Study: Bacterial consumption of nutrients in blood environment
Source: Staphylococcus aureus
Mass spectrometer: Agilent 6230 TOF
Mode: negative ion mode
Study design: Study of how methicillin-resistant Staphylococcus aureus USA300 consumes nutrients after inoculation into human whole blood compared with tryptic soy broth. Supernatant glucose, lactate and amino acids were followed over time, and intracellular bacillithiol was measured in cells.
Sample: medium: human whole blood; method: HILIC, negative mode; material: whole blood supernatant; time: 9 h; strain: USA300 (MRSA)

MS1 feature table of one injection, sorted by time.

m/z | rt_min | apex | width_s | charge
111.862 | 10.07 | 1.0e4 | 20 | -
403.263 | 10.11 | 2.6e4 | 113 | -
213.938 | 10.11 | 2.0e4 | 27 | -
90.131 | 10.11 | 1.1e4 | 8 | -
710.753 | 10.11 | 9.8e3 | 30 | -
490.817 | 10.11 | 9.0e3 | 134 | -
422.829 | 10.11 | 7.8e3 | 110 | -
136.991 | 10.12 | 1.7e4 | 11 | -
145.969 | 10.14 | 2.2e4 | 27 | -
298.151 | 10.14 | 1.4e4 | 93 | 1
712.759 | 10.14 | 6.7e3 | 79 | -
138.018 | 10.16 | 1.8e4 | 180 | -
688.825 | 10.16 | 6.7e3 | 31 | -
237.087 | 10.17 | 3.1e4 | 83 | -
650.515 | 10.17 | 1.1e4 | 71 | -
364.087 | 10.19 | 2.9e4 | 27 | -
262.089 | 10.19 | 2.5e4 | 49 | 1
105.960 | 10.19 | 8.5e3 | 172 | -
340.230 | 10.19 | 7.7e3 | 89 | -
792.848 | 10.19 | 6.7e3 | 74 | -
151.050 | 10.21 | 2.8e4 | 104 | -
366.138 | 10.21 | 1.7e4 | 31 | -
223.048 | 10.21 | 1.3e4 | 18 | -
220.951 | 10.21 | 1.2e4 | 14 | -
344.964 | 10.21 | 8.8e3 | 13 | -
132.940 | 10.21 | 8.2e3 | 16 | -
412.946 | 10.22 | 7.8e3 | 16 | -
253.033 | 10.22 | 7.0e3 | 6 | -
496.907 | 10.22 | 6.6e3 | 11 | -
365.096 | 10.22 | 6.5e3 | 8 | -
480.932 | 10.22 | 6.5e3 | 14 | -
716.837 | 10.22 | 6.3e3 | 8 | -
732.814 | 10.22 | 6.1e3 | 8 | -
145.972 | 10.24 | 2.6e4 | 19 | -
260.998 | 10.24 | 1.6e4 | 14 | -
296.978 | 10.24 | 9.6e3 | 89 | -
328.987 | 10.24 | 9.3e3 | 14 | -
276.973 | 10.24 | 8.3e3 | 15 | -
250.963 | 10.24 | 7.5e3 | 54 | -
649.512 | 10.25 | 2.4e4 | 74 | -
1021.617 | 10.25 | 1.1e4 | 21 | -
111.855 | 10.25 | 9.6e3 | 8 | -
211.970 | 10.25 | 9.6e3 | 52 | -
480.132 | 10.25 | 9.4e3 | 14 | -
300.072 | 10.25 | 6.3e3 | 13 | -
224.995 | 10.25 | 6.3e3 | 16 | -
1023.166 | 10.25 | 6.0e3 | 6 | -
176.045 | 10.27 | 1.6e4 | 177 | -
265.939 | 10.27 | 8.0e3 | 52 | -
334.930 | 10.27 | 7.5e3 | 18 | -
1065.926 | 10.27 | 7.1e3 | 77 | -
226.052 | 10.29 | 1.0e4 | 18 | -
160.955 | 10.29 | 6.7e3 | 22 | -
629.381 | 10.29 | 6.7e3 | 57 | -
188.968 | 10.29 | 6.0e3 | 37 | -
349.102 | 10.29 | 5.8e3 | 15 | -
312.170 | 10.30 | 9.0e3 | 100 | -
99.973 | 10.30 | 7.1e3 | 51 | -
206.961 | 10.32 | 8.7e3 | 30 | -
214.959 | 10.32 | 7.7e3 | 20 | -
379.150 | 10.32 | 6.0e3 | 11 | -
638.817 | 10.32 | 5.9e3 | 70 | -
144.922 | 10.34 | 1.5e4 | 52 | -
194.100 | 10.34 | 1.1e4 | 49 | -
226.049 | 10.34 | 9.9e3 | 18 | -
177.064 | 10.34 | 8.7e3 | 91 | -
207.087 | 10.34 | 8.7e3 | 35 | -
710.756 | 10.34 | 8.6e3 | 47 | -
172.948 | 10.34 | 8.3e3 | 34 | -
66.000 | 10.34 | 6.8e3 | 82 | -
313.087 | 10.34 | 5.9e3 | 6 | -
242.021 | 10.35 | 8.0e3 | 107 | -
303.003 | 10.35 | 7.5e3 | 10 | -
193.082 | 10.35 | 6.5e3 | 76 | -
253.092 | 10.37 | 1.3e4 | 33 | -
251.099 | 10.37 | 8.8e3 | 48 | -
561.393 | 10.37 | 5.9e3 | 143 | -
112.040 | 10.39 | 3.1e4 | 88 | -
240.088 | 10.39 | 1.7e4 | 132 | -
558.804 | 10.39 | 8.7e3 | 94 | -
522.322 | 10.39 | 7.7e3 | 47 | -
162.944 | 10.39 | 6.2e3 | 18 | -
220.948 | 10.40 | 1.3e4 | 25 | -
226.051 | 10.40 | 8.7e3 | 22 | -
211.082 | 10.40 | 8.6e3 | 50 | -
270.073 | 10.40 | 7.8e3 | 18 | -
735.451 | 10.40 | 6.7e3 | 33 | 1
265.944 | 10.42 | 7.0e3 | 6 | -
196.025 | 10.42 | 6.5e3 | 24 | -
752.739 | 10.42 | 6.1e3 | 40 | -
778.742 | 10.44 | 8.3e3 | 103 | -
206.962 | 10.44 | 8.1e3 | 15 | -
495.302 | 10.45 | 1.9e4 | 54 | 1
406.855 | 10.45 | 1.1e4 | 71 | -
385.938 | 10.45 | 6.2e3 | 137 | -
764.763 | 10.45 | 5.9e3 | 85 | -
1021.610 | 10.49 | 1.2e4 | 12 | -
694.778 | 10.49 | 1.0e4 | 102 | -
350.898 | 10.49 | 5.8e3 | 28 | -
310.115 | 10.50 | 1.2e4 | 24 | -
